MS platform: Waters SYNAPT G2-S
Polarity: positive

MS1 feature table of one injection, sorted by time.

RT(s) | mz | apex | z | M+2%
699 | 746.4667 | 1.3e3 | - | -
699 | 765.3604 | 1.2e3 | - | -
699 | 750.3841 | 7.8e2 | - | -
704 | 706.3747 | 9.9e2 | - | -
704 | 722.5171 | 9.1e2 | - | -
704 | 144.1129 | 7.6e2 | - | -
704 | 723.3967 | 7.5e2 | - | -
707 | 536.1637 | 9.4e2 | - | -
707 | 770.3964 | 8.4e2 | - | -
707 | 705.3822 | 7.8e2 | - | -
707 | 831.9246 | 7.1e2 | - | -
712 | 141.1387 | 1.1e3 | - | -
712 | 769.4185 | 1.1e3 | - | -
712 | 400.2175 | 7.8e2 | - | -
712 | 172.1085 | 6.2e2 | - | -
716 | 303.2123 | 1.2e3 | - | -
716 | 817.9215 | 1.1e3 | - | -
721 | 769.1474 | 9.2e2 | - | -
724 | 251.1652 | 1.2e3 | - | -
724 | 759.7950 | 1.1e3 | - | -
724 | 763.2104 | 9.6e2 | - | -
724 | 371.3253 | 8.8e2 | - | -
728 | 318.1291 | 8.0e2 | - | -
733 | 745.3842 | 1.1e3 | - | -
733 | 813.4182 | 1.0e3 | - | -
733 | 819.4293 | 8.3e2 | - | -
737 | 814.6798 | 1.1e3 | - | -
737 | 401.2337 | 9.7e2 | - | -
737 | 810.1130 | 9.0e2 | - | -
737 | 277.1392 | 8.6e2 | - | -
742 | 815.9176 | 9.3e2 | 2 | -
742 | 592.3187 | 7.5e2 | - | -
745 | 360.2337 | 1.1e3 | - | -
750 | 746.6413 | 1.2e3 | - | -
750 | 812.1166 | 1.1e3 | - | -
750 | 453.2062 | 1.1e3 | - | -
750 | 444.7511 | 9.3e2 | - | -
754 | 705.1834 | 1.0e3 | - | -
754 | 635.3438 | 9.9e2 | - | -
754 | 795.3963 | 9.2e2 | - | -
775 | 843.3968 | 1.2e3 | - | -
787 | 809.5525 | 1.2e3 | - | -
918 | 206.1520 | 1.2e3 | - | -
922 | 323.1936 | 1.2e3 | - | -
922 | 343.2954 | 1.2e3 | - | -
922 | 193.1082 | 1.1e3 | - | -
930 | 839.6166 | 7.7e2 | - | -
930 | 226.1434 | 7.6e2 | - | -
930 | 451.3614 | 4.8e2 | - | -
939 | 825.6308 | 1.2e3 | - | -
939 | 840.6423 | 9.8e2 | - | -
939 | 811.6178 | 8.2e2 | - | -
939 | 267.9988 | 7.5e2 | - | -
939 | 179.0354 | 7.5e2 | - | -
939 | 252.1954 | 5.3e2 | - | -
939 | 773.6502 | 5.1e2 | - | -
942 | 495.4385 | 1.2e3 | - | -
942 | 417.0332 | 1.1e3 | - | -
942 | 489.0525 | 1.1e3 | - | -
942 | 766.6861 | 1.1e3 | 1 | -
942 | 818.7176 | 1.1e3 | - | -
942 | 781.7105 | 9.2e2 | - | -
942 | 825.6899 | 8.0e2 | - | -
942 | 740.6744 | 5.6e2 | - | -
942 | 600.4621 | 5.1e2 | - | -
947 | 599.4998 | 1.2e3 | - | -
947 | 209.0113 | 9.3e2 | - | -
947 | 799.6727 | 8.7e2 | - | -
947 | 195.1221 | 8.6e2 | - | -
947 | 265.0188 | 7.0e2 | - | -
947 | 401.9837 | 6.3e2 | - | -
947 | 191.0007 | 6.0e2 | - | -
947 | 291.9934 | 5.2e2 | - | -
947 | 281.1842 | 4.0e2 | - | -
951 | 120.9825 | 1.2e3 | - | -
951 | 521.4523 | 1.1e3 | - | -
951 | 832.7357 | 1.0e3 | 1 | -
951 | 827.6991 | 1.0e3 | - | -
951 | 547.4698 | 9.8e2 | - | -
951 | 640.5852 | 9.3e2 | - | -
951 | 536.4734 | 8.3e2 | - | -
951 | 787.6785 | 8.2e2 | - | -
951 | 754.6900 | 8.0e2 | - | -
951 | 814.6940 | 7.5e2 | - | -
951 | 132.1021 | 7.0e2 | - | -
951 | 813.6927 | 6.7e2 | - | -
951 | 805.6341 | 5.7e2 | - | -
951 | 475.0018 | 5.3e2 | - | -
951 | 192.9802 | 4.9e2 | - | -
951 | 103.9561 | 4.6e2 | - | -
956 | 445.1186 | 1.2e3 | 1 | -
956 | 400.9827 | 1.2e3 | - | -
956 | 825.7591 | 1.2e3 | 1 | -
956 | 668.6076 | 1.0e3 | - | -
956 | 815.7079 | 9.1e2 | 1 | -
956 | 842.7223 | 7.0e2 | 1 | -
956 | 237.0789 | 6.8e2 | - | -
956 | 209.0294 | 5.9e2 | - | -
956 | 826.6995 | 5.8e2 | - | -
959 | 505.1035 | 1.2e3 | - | -
